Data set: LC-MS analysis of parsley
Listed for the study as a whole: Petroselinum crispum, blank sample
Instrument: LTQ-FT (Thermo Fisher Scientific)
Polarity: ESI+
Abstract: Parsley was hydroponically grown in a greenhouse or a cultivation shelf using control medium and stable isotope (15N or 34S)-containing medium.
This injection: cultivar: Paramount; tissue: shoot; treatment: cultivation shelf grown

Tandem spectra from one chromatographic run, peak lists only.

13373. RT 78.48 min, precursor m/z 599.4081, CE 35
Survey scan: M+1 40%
Large (over 50%): m/z 221.0766 / 222.1119 / 508.4148 / 582.4570
Medium (10 to 50%): m/z 203.0461 / 223.2287 / 299.3239 / 300.2384 / 391.3280 / 392.2747 / 420.3446 / 427.4332 / 428.4147 / 507.5629 / 509.4989 / 526.3030 / 544.3665 / 564.4593 / 583.5218
Small (up to 10%): m/z 181.1557 / 204.2009 / 248.2255 / 301.1896 / 364.1247 / 365.3431 / 366.3584 / 374.4115 / 390.3613 / 393.2319 / 402.1968 / 414.4880 / 419.3640 / 421.5103 / 429.3885 / 442.3264 / 454.5073

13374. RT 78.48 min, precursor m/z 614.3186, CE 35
Large (over 50%): m/z 553.4822 / 581.4044 / 595.4580 / 596.5055
Medium (10 to 50%): m/z 233.1702 / 287.3401 / 292.2606 / 334.0464 / 351.2264 / 353.4011 / 377.4637 / 381.4553 / 395.8972 / 413.2321 / 430.1862 / 435.7057 / 447.4568 / 455.4050 / 464.1283 / 467.7184 / 478.3336 / 480.4718 / 492.5805 / 526.7794 / 539.6359 / 552.6129 / 554.3791 / 555.5789 / 556.3904 / 568.4437 / 578.3951 / 579.7959 / 582.4559 / 584.7057 / 597.4175 / 605.2805

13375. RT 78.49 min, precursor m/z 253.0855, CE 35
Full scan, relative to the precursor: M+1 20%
Large (over 50%): m/z 150.9363
Medium (10 to 50%): m/z 128.9752 / 196.9861 / 225.1220 / 235.1480 / 238.0291
Small (up to 10%): m/z 81.0694 / 98.9455 / 104.9475 / 109.0505 / 127.0056 / 135.0492 / 137.0530 / 141.0426 / 147.1250 / 152.1008 / 156.9222 / 165.1199 / 167.1697 / 169.1656 / 171.1835 / 172.0914 / 175.1080 / 176.9204 / 179.0963 / 183.1468 / 192.9157 / 195.0790 / 207.1100 / 209.0662 / 210.1506 / 211.1521 / 217.1190 / 221.1752 / 224.0319 / 232.0975

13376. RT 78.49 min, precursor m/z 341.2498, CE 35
Large (over 50%): m/z 149.0510 / 243.1295 / 323.2003
Medium (10 to 50%): m/z 177.1169 / 191.1178 / 285.1851
Small (up to 10%): m/z 121.0082 / 137.0693 / 151.0477 / 161.1660 / 174.9967 / 201.1630 / 203.0384 / 205.1258 / 217.0704 / 233.1443 / 241.2318 / 257.2641 / 259.1652 / 267.2292 / 281.0785 / 283.2384

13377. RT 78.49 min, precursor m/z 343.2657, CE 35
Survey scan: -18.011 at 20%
Large (over 50%): m/z 325.2893
Small (up to 10%): m/z 149.0906 / 150.1781 / 243.1201 / 244.2268 / 245.2473 / 307.2530

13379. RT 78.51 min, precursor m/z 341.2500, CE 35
Large (over 50%): m/z 149.0143 / 243.1007 / 323.2434
Medium (10 to 50%): m/z 177.0228 / 191.0560
Small (up to 10%): m/z 135.1202 / 151.0547 / 189.1288 / 201.1335 / 203.0556 / 205.1774 / 207.1879 / 217.1936 / 231.2437 / 233.1425 / 241.2249 / 245.2109 / 257.1734 / 267.2441 / 281.1953 / 283.2248 / 285.1980 / 299.1541 / 313.2849

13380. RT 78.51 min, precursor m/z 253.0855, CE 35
Large (over 50%): m/z 151.0435 / 235.1530
Medium (10 to 50%): m/z 128.9924 / 197.1731 / 225.2352 / 238.1526
Small (up to 10%): m/z 109.1227 / 131.1362 / 135.1393 / 138.9614 / 152.0593 / 155.0770 / 161.1653 / 164.9519 / 167.1932 / 169.0344 / 174.8778 / 177.0082 / 179.1155 / 181.0387 / 182.2056 / 183.0633 / 193.1186 / 194.0536 / 195.1234 / 199.1483 / 207.0171 / 217.1315 / 224.0974 / 239.1515

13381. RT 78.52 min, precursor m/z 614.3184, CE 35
Large (over 50%): m/z 553.3056 / 581.3610 / 582.2748 / 595.5769 / 596.6020
Medium (10 to 50%): m/z 235.0931 / 253.1641 / 269.2726 / 287.3266 / 307.0591 / 315.1362 / 395.4827 / 405.3740 / 411.1613 / 425.3484 / 441.4812 / 457.1329 / 479.2488 / 492.5333 / 494.4122 / 515.4852 / 537.1126 / 543.6400 / 554.3799 / 555.1935 / 568.0203 / 568.8870 / 571.2672 / 577.7078 / 578.7885 / 583.7343 / 585.8563 / 587.5175 / 597.5684 / 605.8926 / 609.8004

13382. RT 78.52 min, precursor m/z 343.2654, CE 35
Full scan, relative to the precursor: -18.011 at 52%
Large (over 50%): m/z 325.2889
Medium (10 to 50%): m/z 324.3188
Small (up to 10%): m/z 243.1981 / 244.1520 / 307.2442 / 314.3840

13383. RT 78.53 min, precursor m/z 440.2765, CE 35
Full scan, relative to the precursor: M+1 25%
Large (over 50%): m/z 299.3453 / 422.1570
Small (up to 10%): m/z 379.2838

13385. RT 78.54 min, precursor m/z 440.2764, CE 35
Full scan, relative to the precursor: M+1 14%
Large (over 50%): m/z 299.2771 / 422.1304
Small (up to 10%): m/z 379.2446 / 381.0737

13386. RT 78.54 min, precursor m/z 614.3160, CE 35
Large (over 50%): m/z 581.3387
Medium (10 to 50%): m/z 387.2750 / 395.4124 / 423.6749 / 441.3692 / 479.3734 / 539.7916 / 541.0555 / 553.5075 / 554.4069 / 567.8425 / 568.7220 / 578.5353 / 582.4550 / 595.3532 / 596.2346 / 596.8616
Small (up to 10%): m/z 193.0665 / 222.0805 / 307.2284 / 309.0303 / 329.2333 / 375.3228 / 411.9062 / 426.2044 / 427.4625 / 433.0037 / 488.2332 / 491.5709 / 507.4542 / 515.3812 / 556.4979 / 570.6118 / 573.2979 / 599.6625 / 605.5009

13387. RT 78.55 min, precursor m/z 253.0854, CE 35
Large (over 50%): m/z 150.9919 / 235.0814
Medium (10 to 50%): m/z 152.0078 / 217.2727 / 225.1474 / 238.0510
Small (up to 10%): m/z 95.0736 / 96.9001 / 102.9787 / 119.0823 / 121.1479 / 123.0192 / 129.0929 / 132.8224 / 137.0344 / 141.0419 / 153.0268 / 166.9938 / 169.1026 / 170.8641 / 175.1853 / 176.9863 / 179.1334 / 185.0696 / 193.0606 / 194.1289 / 197.1086 / 207.2266 / 210.0659 / 211.2520 / 212.1466 / 224.1561 / 232.8374 / 234.1530 / 240.8633 / 251.1757

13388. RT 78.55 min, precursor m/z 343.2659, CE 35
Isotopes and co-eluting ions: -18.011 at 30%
Large (over 50%): m/z 325.2774
Medium (10 to 50%): m/z 324.3939
Small (up to 10%): m/z 243.2011 / 244.0964 / 245.1868 / 307.1312

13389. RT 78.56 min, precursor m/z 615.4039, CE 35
Large (over 50%): m/z 523.4645 / 597.4828
Medium (10 to 50%): m/z 203.1022 / 221.1707 / 233.1572 / 407.3345 / 435.4636 / 497.8528 / 517.2701 / 557.3945 / 569.6289 / 596.8186
Small (up to 10%): m/z 189.1263 / 199.2413 / 253.1901 / 263.0331 / 269.3211 / 286.1799 / 287.2250 / 289.2137 / 297.2398 / 299.2791 / 301.0661 / 303.2535 / 308.2231 / 312.2068 / 327.2554 / 381.2136 / 387.2619 / 419.3417 / 455.3919 / 467.2785 / 533.7165 / 555.3215 / 559.2077 / 582.6917

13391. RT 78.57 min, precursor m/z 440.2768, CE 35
Large (over 50%): m/z 422.1397
Small (up to 10%): m/z 379.2200

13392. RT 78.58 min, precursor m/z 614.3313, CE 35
Large (over 50%): m/z 553.3962 / 581.4373 / 595.3376 / 596.4053
Medium (10 to 50%): m/z 265.9188 / 283.1376 / 287.2281 / 294.8648 / 327.2717 / 395.3502 / 404.3306 / 415.2203 / 429.4532 / 432.3704 / 450.1792 / 452.4828 / 460.9529 / 478.1407 / 479.1445 / 497.3725 / 525.7841 / 535.5490 / 537.7958 / 539.4941 / 551.3759 / 554.4863 / 556.5384 / 577.6011 / 582.4260 / 583.2356 / 590.6299 / 591.5082 / 597.3554 / 604.7404
Small (up to 10%): m/z 557.6010 / 598.4634

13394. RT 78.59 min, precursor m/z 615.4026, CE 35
Large (over 50%): m/z 523.3677 / 597.4681
Medium (10 to 50%): m/z 221.2223 / 312.3708 / 371.2427 / 407.3932 / 557.2171 / 579.5303 / 582.3649 / 595.7164 / 596.6987
Small (up to 10%): m/z 207.1038 / 208.9721 / 261.2652 / 287.1815 / 303.1912 / 313.3253 / 315.2640 / 325.3718 / 342.7515 / 387.1924 / 389.3947 / 406.3880 / 427.3602 / 435.2150 / 457.3173 / 483.1863 / 512.8538 / 528.5660 / 541.3964 / 553.0974 / 554.3317 / 583.3759 / 587.4825 / 598.4257 / 606.9147

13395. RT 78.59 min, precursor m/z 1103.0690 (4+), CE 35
Large (over 50%): m/z 1084.3698 / 1369.0775
Medium (10 to 50%): m/z 409.3098 / 443.2397 / 505.3866 / 674.3368 / 722.6707 / 725.9381 / 779.0825 / 836.3855 / 878.8466 / 887.9120 / 929.9883 / 940.5939 / 974.4907 / 985.9795 / 1014.6956 / 1030.1414 / 1059.5115 / 1085.3782 / 1768.6622

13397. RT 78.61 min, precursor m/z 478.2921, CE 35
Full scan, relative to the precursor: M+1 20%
Large (over 50%): m/z 337.2946
Small (up to 10%): m/z 460.1383

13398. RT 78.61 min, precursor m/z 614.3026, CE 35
Large (over 50%): m/z 377.1887 / 553.3749 / 581.3643 / 582.3970 / 595.5270 / 596.3610
Medium (10 to 50%): m/z 272.9511 / 283.0306 / 287.1835 / 355.4346 / 411.3444 / 425.0895 / 429.2827 / 441.0777 / 457.5435 / 474.4687 / 479.3909 / 480.2323 / 481.4811 / 486.4507 / 506.4916 / 518.3867 / 531.6066 / 539.5675 / 541.8459 / 542.5847 / 549.3995 / 554.5389 / 561.3214 / 568.2375 / 571.4813 / 575.8232 / 577.5754 / 578.3721 / 583.6859 / 605.5153

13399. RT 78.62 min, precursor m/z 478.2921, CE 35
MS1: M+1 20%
Large (over 50%): m/z 337.3271 / 338.3618
Small (up to 10%): m/z 460.3293 / 461.3401

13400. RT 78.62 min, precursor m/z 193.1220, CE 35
Large (over 50%): m/z 147.0405
Medium (10 to 50%): m/z 137.0978 / 175.1358
Small (up to 10%): m/z 91.0045 / 105.0834 / 121.1372 / 123.0525 / 149.0761 / 165.1181

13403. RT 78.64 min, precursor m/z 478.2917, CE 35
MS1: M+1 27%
Large (over 50%): m/z 337.3121
Small (up to 10%): m/z 460.4268

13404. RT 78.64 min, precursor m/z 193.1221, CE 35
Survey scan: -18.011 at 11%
Large (over 50%): m/z 147.0155
Medium (10 to 50%): m/z 137.0414 / 175.0360
Small (up to 10%): m/z 81.0910 / 91.0020 / 104.9613 / 121.0741 / 122.9772 / 149.0880 / 165.1514

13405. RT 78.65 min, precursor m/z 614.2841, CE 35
Large (over 50%): m/z 581.3875 / 595.3839 / 596.3958
Medium (10 to 50%): m/z 279.0842 / 322.1375 / 328.1829 / 385.1952 / 441.3250 / 478.3171 / 479.4596 / 480.8040 / 499.3793 / 523.5209 / 539.3577 / 540.6783 / 553.3892 / 554.3661 / 555.3613 / 561.4590 / 569.3981 / 573.0058 / 577.4201 / 578.4162 / 582.6491 / 583.5854 / 586.6505 / 589.7387
Small (up to 10%): m/z 297.3416 / 309.1002 / 357.2479 / 414.3020 / 489.6859 / 495.6537 / 501.3342 / 536.2922 / 568.1926

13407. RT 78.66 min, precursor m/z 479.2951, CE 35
Large (over 50%): m/z 337.3387 / 338.3282
Small (up to 10%): m/z 460.4386 / 461.4038

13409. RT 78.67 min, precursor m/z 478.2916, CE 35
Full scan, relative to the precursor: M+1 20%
Large (over 50%): m/z 337.3143
Small (up to 10%): m/z 460.3750

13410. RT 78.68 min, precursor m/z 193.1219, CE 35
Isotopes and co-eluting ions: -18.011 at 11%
Large (over 50%): m/z 147.0535
Medium (10 to 50%): m/z 136.9901 / 175.0468
Small (up to 10%): m/z 91.0704 / 105.0296 / 123.0175 / 149.1378 / 165.0782

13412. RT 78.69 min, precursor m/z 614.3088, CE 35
Large (over 50%): m/z 581.4906 / 595.5187 / 596.4304
Medium (10 to 50%): m/z 262.3148 / 293.0167 / 295.3217 / 361.3162 / 395.4401 / 405.1833 / 448.9772 / 464.1838 / 465.4033 / 479.3906 / 480.3727 / 516.9083 / 531.4273 / 539.3388 / 553.4089 / 554.6546 / 568.3444 / 570.4634 / 577.3052 / 582.5659 / 594.4366 / 597.4502 / 603.8395 / 604.9474
Small (up to 10%): m/z 287.2174 / 331.1735 / 341.3598 / 347.3981 / 393.3541 / 509.6745 / 510.5628 / 557.0777 / 591.4320
